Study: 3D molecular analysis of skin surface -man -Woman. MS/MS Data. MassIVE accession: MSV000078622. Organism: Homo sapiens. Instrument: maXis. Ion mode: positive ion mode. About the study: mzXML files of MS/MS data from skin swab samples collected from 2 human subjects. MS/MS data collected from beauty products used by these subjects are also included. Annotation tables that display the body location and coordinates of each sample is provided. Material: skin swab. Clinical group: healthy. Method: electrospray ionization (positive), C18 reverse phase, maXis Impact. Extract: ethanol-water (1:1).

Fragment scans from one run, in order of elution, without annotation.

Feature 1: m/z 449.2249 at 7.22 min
  134.091, 9.2
  164.017, 10.6
  186.935, 9.2
  243.933, 11.1
  269.244, 9.7
  275.176, 5.0
  289.946, 14.2
  295.208, 6.7
  310.686, 9.5
  311.251, 8.1
  314.842, 15.6
  323.223, 10.9
  354.351, 11.7
  368.369, 8.1
  368.942, 8.4
  369.297, 100.0
  370.243, 6.4
  370.301, 46.0
  370.404, 5.9
  372.141, 7.0
  402.158, 8.4
  407.210, 15.6
  411.331, 7.0
  415.313, 6.1
  446.302, 10.6
  447.110, 6.4
  447.267, 4.5
  447.296, 13.9

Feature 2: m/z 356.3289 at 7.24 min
  114.093, 7.0
  121.105, 16.4
  123.119, 9.0
  127.114, 7.2
  147.085, 7.9
  207.083, 8.5
  207.217, 10.1
  239.915, 7.6
  254.240, 11.6
  278.248, 7.4
  289.360, 7.9
  295.283, 13.1
  297.277, 7.6
  312.153, 7.6
  313.297, 9.0
  316.089, 7.2
  317.655, 7.7
  321.318, 20.3
  322.239, 7.7
  322.319, 12.7
  322.361, 8.7
  331.313, 17.3
  332.301, 8.1
  337.669, 8.7
  338.152, 9.4
  338.341, 100.0
  339.343, 34.1
  340.347, 13.6

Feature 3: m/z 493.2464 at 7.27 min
  100.985, 10.4
  133.088, 9.5
  161.122, 10.2
  166.088, 12.8
  188.101, 12.4
  192.043, 10.2
  207.200, 10.0
  225.065, 8.3
  253.200, 14.3
  270.983, 8.3
  279.128, 8.6
  329.206, 9.5
  370.005, 9.3
  380.377, 15.2
  381.037, 10.4
  411.889, 8.3
  413.323, 100.0
  414.333, 63.4
  415.301, 9.7
  415.329, 8.6
  417.343, 11.4
  427.206, 8.6
  430.945, 8.8
  436.332, 13.1
  444.777, 9.5
  475.472, 11.4
  491.133, 10.0
  491.279, 12.1

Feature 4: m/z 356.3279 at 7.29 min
  86.996, 7.3
  95.091, 9.3
  120.104, 8.7
  123.062, 9.1
  125.132, 7.5
  175.122, 7.1
  178.182, 7.3
  184.169, 18.9
  185.179, 9.8
  197.134, 8.0
  198.186, 10.9
  220.944, 8.5
  227.247, 6.9
  241.193, 8.0
  256.214, 7.5
  288.927, 7.8
  294.955, 8.4
  296.295, 7.5
  313.290, 13.2
  315.294, 8.2
  320.388, 11.2
  321.317, 13.2
  331.304, 17.6
  338.341, 100.0
  339.346, 14.8
  340.351, 7.8
  354.265, 9.6
  354.305, 13.0

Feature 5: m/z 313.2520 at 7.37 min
  113.132, 68.7
  132.916, 74.5
  176.166, 60.8
  181.204, 76.5
  217.148, 74.5
  227.238, 66.7
  229.991, 98.0
  253.096, 76.5
  269.136, 60.8
  291.229, 100.0
  293.171, 64.7
  311.124, 72.6
  311.171, 72.6
  311.254, 72.6

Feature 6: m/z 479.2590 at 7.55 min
  137.059, 71.2
  189.164, 56.1
  269.126, 81.8
  283.185, 72.7
  283.264, 90.9
  283.303, 69.7
  291.337, 57.6
  309.273, 63.7
  328.294, 56.1
  339.280, 51.5
  348.253, 74.3
  350.190, 84.9
  368.159, 56.1
  383.048, 62.1
  394.264, 56.1
  416.860, 56.1
  419.223, 68.2
  431.209, 68.2
  439.321, 60.6
  443.355, 57.6
  449.515, 68.2
  476.383, 59.1
  477.291, 100.0
  477.361, 53.0

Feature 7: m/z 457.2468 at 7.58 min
  135.009, 47.5
  173.134, 46.2
  196.116, 50.0
  217.024, 38.8
  231.151, 66.2
  283.267, 91.3
  311.292, 38.8
  324.332, 60.0
  339.324, 55.0
  372.313, 61.2
  374.197, 51.3
  396.222, 51.3
  399.119, 45.0
  415.131, 37.5
  415.329, 47.5
  437.267, 63.8
  441.004, 51.3
  446.798, 42.5
  448.309, 83.8
  454.257, 77.5
  454.503, 43.8
  455.110, 50.0
  455.165, 61.2
  455.297, 100.0
  455.683, 41.3

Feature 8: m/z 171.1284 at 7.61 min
  96.898, 88.6
  111.082, 40.0
  149.737, 100.0

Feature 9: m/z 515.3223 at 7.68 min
  144.077, 79.1
  158.965, 54.8
  166.083, 64.5
  167.852, 58.1
  184.895, 58.1
  188.107, 71.0
  194.029, 69.4
  243.113, 87.1
  243.942, 69.4
  269.247, 96.8
  283.256, 82.3
  289.157, 90.3
  298.266, 61.3
  311.264, 61.3
  314.344, 51.6
  314.990, 88.7
  343.265, 59.7
  362.276, 58.1
  409.780, 62.9
  412.985, 74.2
  423.263, 90.3
  428.227, 53.2
  428.309, 100.0
  429.859, 61.3
  437.222, 58.1
  476.996, 54.8
  507.316, 61.3
  513.304, 88.7

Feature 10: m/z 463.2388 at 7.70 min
  160.973, 11.8
  178.057, 16.6
  202.099, 18.7
  258.960, 9.7
  263.951, 3.0
  305.224, 13.0
  309.820, 11.5
  335.213, 9.4
  343.195, 3.9
  370.932, 9.7
  383.314, 100.0
  384.320, 10.9
  386.898, 8.5
  387.391, 5.4
  425.337, 13.9
  437.355, 11.5
  460.385, 4.8
  460.697, 14.8
  461.094, 9.4
  461.154, 10.3

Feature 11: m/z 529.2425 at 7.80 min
  132.996, 84.9
  133.028, 92.4
  137.058, 75.5
  169.944, 86.7
  171.152, 84.9
  189.115, 81.1
  239.154, 90.5
  243.153, 88.7
  257.246, 83.0
  277.186, 83.0
  291.303, 77.3
  294.231, 90.5
  306.191, 81.1
  345.828, 83.0
  389.057, 77.3
  395.295, 77.3
  414.794, 86.7
  422.137, 69.8
  425.340, 92.4
  441.814, 67.9
  449.381, 75.5
  451.039, 81.1
  485.362, 67.9
  510.080, 71.7
  510.381, 67.9
  513.380, 100.0
  527.338, 96.2
  527.428, 75.5

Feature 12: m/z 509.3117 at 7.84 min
  143.864, 63.6
  161.096, 74.5
  172.989, 74.5
  186.785, 40.0
  221.141, 92.7
  273.807, 98.2
  283.178, 61.8
  284.177, 50.9
  300.227, 63.6
  305.950, 80.0
  312.293, 56.4
  316.942, 78.2
  317.661, 41.8
  388.402, 100.0
  415.053, 89.1
  415.263, 60.0
  419.247, 56.4
  453.332, 76.4
  461.802, 83.7
  467.533, 60.0
  471.090, 69.1
  483.917, 96.4
  493.411, 72.7
  506.128, 100.0
  506.186, 49.1
  506.316, 56.4
  507.248, 89.1
  507.313, 65.4

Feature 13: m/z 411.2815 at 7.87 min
  189.158, 76.5
  241.802, 84.4
  245.062, 80.4
  252.023, 31.4
  287.335, 62.8
  296.899, 68.6
  301.909, 60.8
  307.731, 70.6
  323.215, 68.6
  331.332, 82.4
  370.230, 52.9
  395.394, 54.9
  409.188, 78.5
  409.312, 56.9
  409.372, 60.8
  409.453, 100.0

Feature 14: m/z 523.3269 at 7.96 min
  227.204, 22.5
  233.215, 14.0
  245.149, 19.0
  257.099, 20.0
  267.124, 16.5
  296.902, 17.5
  311.084, 22.0
  311.313, 19.5
  315.706, 25.5
  315.788, 15.5
  350.141, 19.5
  366.095, 18.5
  366.453, 16.0
  380.326, 20.5
  387.919, 30.5
  433.363, 19.5
  436.422, 21.5
  451.850, 15.0
  452.810, 24.0
  463.527, 17.0
  465.337, 20.0
  480.491, 20.5
  521.177, 20.0
  521.341, 100.0

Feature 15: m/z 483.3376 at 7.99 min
  109.092, 57.9
  117.092, 34.2
  125.101, 36.8
  135.933, 29.8
  171.105, 31.6
  172.109, 43.0
  189.112, 34.2
  215.058, 34.2
  217.150, 29.8
  227.128, 86.9
  277.103, 31.6
  291.156, 53.5
  362.222, 40.4
  385.247, 47.4
  399.213, 39.5
  425.200, 58.8
  430.274, 45.6
  430.911, 32.5
  441.131, 70.2
  449.805, 36.0
  452.308, 100.0
  452.797, 57.1
  468.342, 30.7
  468.390, 46.5
  480.321, 31.6
  481.235, 30.7
  481.344, 71.1
  481.807, 92.1

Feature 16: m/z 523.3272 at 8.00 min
  113.041, 21.4
  116.872, 27.0
  162.905, 25.8
  232.836, 22.5
  233.039, 21.9
  252.124, 20.2
  311.297, 28.7
  326.317, 22.5
  349.720, 38.2
  374.242, 25.8
  378.787, 23.0
  381.300, 21.9
  382.304, 24.2
  383.305, 21.9
  430.903, 26.4
  441.948, 22.5
  461.243, 20.2
  466.755, 21.4
  483.208, 25.3
  495.822, 28.7
  503.151, 20.8
  503.388, 20.8
  506.419, 23.0
  519.829, 32.0
  520.383, 25.3
  520.595, 21.4
  521.345, 100.0
  521.395, 28.7

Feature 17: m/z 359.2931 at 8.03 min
  109.103, 17.5
  110.841, 10.5
  111.121, 19.7
  116.084, 21.4
  139.154, 11.4
  171.100, 10.5
  194.200, 15.7
  237.127, 15.7
  239.077, 18.8
  249.263, 27.5
  250.250, 15.3
  267.273, 58.1
  268.267, 35.8
  268.289, 16.2
  280.222, 14.8
  282.991, 11.8
  285.278, 17.5
  340.299, 14.0
  341.306, 100.0
  342.317, 33.2
  342.361, 7.9
  343.091, 7.0
  343.299, 16.2
  346.194, 8.7
  353.897, 13.1
  355.384, 9.2
  357.157, 12.7
  357.232, 14.8

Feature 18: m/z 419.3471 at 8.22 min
  133.086, 47.9
  143.008, 21.2
  149.021, 23.0
  155.178, 24.2
  177.114, 24.2
  178.117, 30.3
  189.073, 33.9
  195.123, 100.0
  196.120, 30.9
  223.142, 19.4
  225.258, 27.9
  269.288, 18.8
  270.281, 26.6
  278.176, 21.8
  313.303, 44.8
  313.326, 40.6
  322.938, 22.4
  331.998, 26.6
  332.023, 18.8
  353.308, 24.2
  357.337, 24.2
  358.858, 27.9
  360.243, 15.8
  370.742, 19.4
  417.060, 20.0
  417.129, 15.2
  417.214, 21.8
  417.386, 13.3

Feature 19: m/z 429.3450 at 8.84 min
  105.071, 20.8
  109.102, 22.0
  121.109, 25.0
  137.999, 19.6
  143.087, 18.4
  145.108, 26.8
  150.104, 35.1
  155.089, 36.3
  156.971, 32.1
  158.967, 22.6
  159.087, 25.0
  159.120, 25.0
  175.113, 30.3
  202.180, 19.6
  226.951, 100.0
  231.062, 19.6
  233.133, 20.2
  257.195, 20.8
  267.209, 25.6
  294.942, 26.2
  314.999, 22.6
  345.313, 28.0
  392.416, 21.4
  414.388, 25.0
  417.037, 22.0
  426.367, 63.7
  427.301, 44.0
  427.367, 79.1

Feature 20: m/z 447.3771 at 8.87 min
  111.119, 28.8
  113.142, 35.3
  117.095, 100.0
  135.005, 33.8
  145.115, 33.1
  175.128, 28.1
  177.064, 27.3
  197.226, 84.9
  213.229, 25.2
  214.026, 33.8
  226.940, 27.3
  252.196, 41.0
  255.077, 25.2
  255.270, 54.7
  256.275, 24.5
  256.821, 41.0
  285.220, 23.7
  312.226, 35.3
  313.010, 31.7
  313.307, 54.7
  313.351, 25.9
  314.307, 28.1
  342.338, 23.7
  375.933, 25.2
  376.879, 34.5
  381.288, 36.0
  382.287, 24.5
  389.354, 26.6

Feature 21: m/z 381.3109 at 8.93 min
  122.099, 85.2
  135.004, 68.5
  163.034, 68.5
  175.948, 40.8
  196.020, 87.0
  243.944, 53.7
  247.024, 68.5
  302.050, 22.2
  315.007, 92.6
  324.220, 59.2
  345.312, 70.4
  363.150, 100.0
  365.832, 74.1
  377.822, 48.2
  378.848, 46.3
  379.336, 55.6

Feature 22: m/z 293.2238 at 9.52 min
  80.011, 9.2
  90.982, 4.3
  126.038, 6.7
  135.007, 9.5
  141.007, 3.3
  147.124, 6.9
  154.847, 7.4
  158.964, 10.0
  160.135, 100.0
  161.140, 11.1
  191.011, 7.1
  225.026, 6.7
  226.955, 17.7
  233.146, 6.7
  273.216, 19.0
  279.727, 8.1
  291.116, 5.5

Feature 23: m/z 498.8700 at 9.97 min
  78.093, 12.5
  126.147, 10.3
  132.018, 11.7
  138.048, 11.4
  157.960, 10.8
  158.968, 15.0
  165.076, 9.2
  186.103, 13.3
  226.737, 16.4
  226.954, 100.0
  253.067, 9.7
  256.966, 9.7
  270.973, 11.9
  277.806, 11.7
  294.935, 12.8
  295.020, 10.0
  356.966, 14.4
  362.927, 30.3
  370.200, 15.6
  410.154, 10.0
  430.911, 12.5
  463.781, 11.7
  473.205, 12.2
  478.696, 9.2
  495.568, 20.6
  496.583, 9.4
  497.233, 11.7
  497.264, 10.3

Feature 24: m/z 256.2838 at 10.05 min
  110.071, 47.2
  116.112, 48.6
  162.068, 27.8
  168.954, 37.5
  169.189, 22.2
  174.190, 44.4
  177.942, 43.1
  205.026, 73.6
  213.026, 47.2
  214.950, 56.9
  215.195, 48.6
  215.894, 50.0
  215.928, 100.0
  221.227, 55.5
  232.010, 55.5

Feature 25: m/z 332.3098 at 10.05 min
  92.069, 79.3
  107.053, 51.7
  107.090, 74.1
  110.125, 69.0
  110.142, 19.0
  142.025, 62.1
  150.017, 72.4
  162.821, 65.5
  219.089, 60.4
  221.011, 65.5
  227.195, 62.1
  240.263, 63.8
  240.300, 82.8
  241.254, 62.1
  267.196, 62.1
  269.135, 55.2
  269.266, 62.1
  312.181, 100.0
  313.152, 81.1
  314.153, 58.6
  314.272, 67.3
  314.989, 55.2
  317.239, 65.5
  330.329, 50.0

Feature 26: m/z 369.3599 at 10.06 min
  119.081, 9.5
  137.133, 35.7
  173.136, 35.7
  175.146, 30.1
  180.189, 39.7
  187.158, 19.0
  205.197, 41.3
  236.245, 22.2
  243.213, 27.0
  244.218, 38.9
  245.311, 16.7
  247.234, 33.3
  259.248, 23.8
  260.245, 27.0
  267.085, 19.8
  268.253, 29.4
  287.261, 12.7
  301.214, 34.9
  307.187, 16.7
  313.296, 23.0
  324.326, 100.0
  325.325, 20.6
  339.745, 28.6
  367.219, 19.8

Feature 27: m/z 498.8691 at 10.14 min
  90.034, 7.4
  120.011, 8.0
  146.003, 12.1
  158.957, 9.8
  165.014, 14.7
  226.948, 100.0
  227.960, 11.8
  228.955, 11.2
  294.937, 16.1
  294.976, 11.4
  295.003, 9.8
  315.081, 11.6
  327.796, 7.8
  344.028, 12.1
  362.873, 11.2
  362.909, 14.3
  362.949, 8.5
  369.143, 10.3
  430.903, 24.8
  463.748, 12.5
  466.280, 12.5
  494.969, 11.6
  495.234, 10.7
  495.553, 15.8
  496.556, 9.4
  496.808, 12.3
  497.231, 8.3
  497.353, 8.9
